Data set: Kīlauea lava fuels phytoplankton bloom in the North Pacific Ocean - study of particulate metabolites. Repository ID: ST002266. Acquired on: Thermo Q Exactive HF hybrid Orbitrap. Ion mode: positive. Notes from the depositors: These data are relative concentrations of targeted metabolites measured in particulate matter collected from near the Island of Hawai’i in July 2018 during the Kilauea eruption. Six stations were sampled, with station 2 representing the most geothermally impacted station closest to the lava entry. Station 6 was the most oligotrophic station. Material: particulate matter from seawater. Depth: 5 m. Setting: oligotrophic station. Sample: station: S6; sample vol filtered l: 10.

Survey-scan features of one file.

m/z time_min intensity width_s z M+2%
91.030 14.86 1.3e5 2 - -
111.021 14.89 2.8e5 6 - -
94.546 14.89 1.7e5 98 - -
111.522 14.89 3.2e4 7 - -
91.030 14.90 1.3e5 2 - -
685.436 14.90 4.2e4 4 1 -
708.512 14.90 2.5e5 3 1 13
680.481 14.90 2.5e5 3 1 12
222.607 14.91 3.3e4 12 - -
144.994 14.93 4.6e4 7 - -
111.021 14.97 2.6e5 2 - -
91.030 14.98 1.5e5 5 - -
111.021 15.00 2.8e5 7 - -
94.547 15.01 9.8e4 73 - -
133.064 15.01 3.4e4 248 - -
91.030 15.01 1.3e5 5 - -
115.557 15.01 3.9e4 77 - -
95.050 15.02 4.4e4 37 - -
115.059 15.05 3.7e4 4 - -
106.053 15.06 4.9e4 274 - -
105.045 15.07 1.1e5 7 - -
144.996 15.08 3.8e4 6 - -
222.608 15.08 3.2e4 16 - -
306.765 15.08 3.2e4 119 - -
216.096 15.10 6.3e4 18 - -
593.598 15.12 2.3e5 6 - -
92.037 15.13 4.5e5 456 - -
111.021 15.13 3.0e5 16 - -
409.745 15.13 3.1e4 95 - -
594.602 15.14 9.0e4 6 1 -
132.056 15.15 3.8e4 252 - -
684.203 15.15 3.4e4 2 1 -
407.748 15.22 3.7e4 106 - -
540.536 15.23 6.5e4 8 - -
105.045 15.25 1.3e5 7 - -
124.041 15.25 4.8e4 64 - -
535.839 15.26 3.4e4 5 - -
194.010 15.28 6.3e4 246 - -
91.030 15.30 1.4e5 24 - -
105.045 15.30 1.2e5 2 - -
750.407 15.32 4.9e4 4 1 46
105.045 15.37 1.1e5 8 - -
535.839 15.39 4.2e4 2 - -
494.812 15.39 3.2e4 1 - -
144.970 15.42 4.6e4 3 - -
216.096 15.46 5.1e4 29 - -
256.821 15.48 3.2e4 110 - -
724.975 15.48 3.8e4 192 - -
105.045 15.49 1.2e5 3 - -
345.003 15.52 4.5e4 173 - -
144.970 15.54 4.7e4 4 - -
105.045 15.54 1.3e5 1 - -
91.030 15.56 1.3e5 4 - -
164.921 15.58 8.4e4 136 - -
198.862 15.58 4.7e4 114 - -
105.045 15.59 1.1e5 3 - -
314.779 15.59 3.6e4 91 - -
144.994 15.60 4.6e4 4 - -
107.061 15.60 3.2e4 229 - -
103.956 15.61 2.5e5 172 - -
714.029 15.63 4.7e4 178 - -
215.897 15.63 3.8e4 120 - -
248.170 15.64 4.1e4 212 - -
123.046 15.68 6.1e4 29 - -
91.030 15.68 1.3e5 93 - -
105.045 15.69 1.1e5 8 - -
196.007 15.69 4.9e4 225 - -
217.894 15.76 4.2e4 138 - -
568.567 15.76 3.5e4 7 1 -
720.981 15.77 3.8e4 195 - -
196.865 15.79 4.8e4 146 - -
275.853 15.80 3.8e4 93 - -
718.023 15.80 9.8e4 198 - -
216.096 15.83 4.6e4 17 - -
722.978 15.84 4.5e4 211 - -
105.045 15.88 9.5e4 1 - -
200.962 15.88 4.4e4 221 - -
720.020 15.88 6.8e4 211 - -
198.965 15.88 5.5e4 194 - -
341.009 15.89 3.1e4 176 - -
105.045 15.95 1.1e5 5 - -
105.045 15.99 1.0e5 1 - -
105.045 16.03 1.0e5 3 - -
216.096 16.03 4.5e4 15 - -
716.026 16.06 7.3e4 217 - -
343.006 16.06 5.7e4 195 - -
144.997 16.06 3.3e4 6 - -
722.017 16.07 4.2e4 184 - -
152.057 16.07 4.7e4 192 - -
111.021 16.08 1.7e5 52 - -
105.045 16.09 1.1e5 6 - -
354.932 16.09 5.1e4 268 - -
713.067 16.21 1.5e5 204 - -
216.096 16.27 4.4e4 19 - -
105.045 16.28 1.0e5 7 - -
717.061 16.29 6.5e4 177 - -
709.073 16.33 6.5e4 202 - -
715.064 16.34 1.1e5 180 - -
216.096 16.34 4.5e4 25 - -
144.968 16.34 3.8e4 23 - -
144.994 16.37 4.1e4 2 - -
314.868 16.42 3.4e4 68 - -
144.969 16.43 3.7e4 8 - -
711.070 16.46 1.2e5 186 - -
144.994 16.48 4.9e4 5 - -
297.936 16.49 6.1e4 76 - -
338.050 16.50 4.7e4 178 - -
142.939 16.50 3.4e4 184 - -
224.988 16.51 3.7e4 223 - -
105.045 16.52 9.5e4 30 - -
94.547 16.57 7.7e4 7 - -
144.994 16.57 3.8e4 2 - -
719.058 16.57 3.2e4 125 - -
94.546 16.66 7.6e4 13 - -
144.994 16.74 4.3e4 4 - -
110.522 16.75 6.5e4 16 - -
340.047 16.75 4.2e4 145 - -
94.547 16.82 7.0e4 14 - -
94.547 16.85 6.1e4 7 - -
94.546 16.88 7.0e4 5 - -
105.045 16.92 8.5e4 15 - -
216.096 16.92 3.9e4 21 - -
104.107 16.94 1.2e5 129 - -
94.546 16.96 7.2e4 7 - -
94.547 16.99 5.4e4 5 - -
144.994 17.00 5.1e4 10 - -
110.522 17.02 5.8e4 4 - -
94.546 17.03 6.6e4 5 - -
144.971 17.05 3.9e4 4 - -
110.522 17.05 5.8e4 4 - -
216.096 17.07 3.2e4 19 - -
94.546 17.08 6.1e4 8 - -
110.522 17.12 4.7e4 5 - -
144.968 17.13 3.7e4 7 - -
144.995 17.17 4.2e4 4 - -
94.546 17.21 5.0e4 5 - -
144.994 17.28 6.2e4 6 - -
94.546 17.28 5.4e4 9 - -
216.096 17.28 4.0e4 27 - -
250.988 17.38 6.3e4 169 - -
144.996 17.40 4.0e4 9 - -
144.971 17.50 4.0e4 6 - -
169.089 17.59 3.7e4 49 - -
103.956 17.64 2.7e5 28 - -
162.907 17.64 6.0e4 46 - -
203.934 17.72 5.4e4 45 - -
110.522 17.75 3.4e4 9 - -
144.890 17.77 3.2e4 2 - -
138.907 17.77 3.7e4 191 - -
217.105 17.87 6.2e4 87 - -
144.993 17.89 6.0e4 8 - -
190.902 17.91 6.1e4 26 - -
96.922 17.91 5.2e4 147 - -
426.291 17.93 3.8e4 29 - -
173.078 17.93 3.7e4 73 - -
398.713 17.93 3.7e4 71 - -
147.977 17.94 8.0e4 46 - -
221.900 17.95 2.2e5 62 - -
145.979 17.95 1.7e5 315 - -
158.154 17.95 8.9e4 188 - -
365.136 17.95 5.8e4 40 - -
174.128 17.95 5.4e4 193 - -
140.143 17.95 5.2e4 45 - -
171.149 17.95 6.9e5 69 1 -
199.181 17.95 1.1e5 2 1 -
187.126 17.95 9.9e4 46 - -
231.928 17.95 7.7e4 25 - -
144.138 17.95 7.3e4 137 - -
225.196 17.95 6.5e4 121 - -
228.232 17.95 6.1e4 3 - -
218.157 17.95 5.7e4 54 - -
309.131 17.95 5.4e4 50 - -
198.185 17.95 5.3e4 11 - -
179.064 17.95 5.2e4 4 - -
184.181 17.97 1.7e5 1 - -
165.090 17.97 1.3e5 2 - -
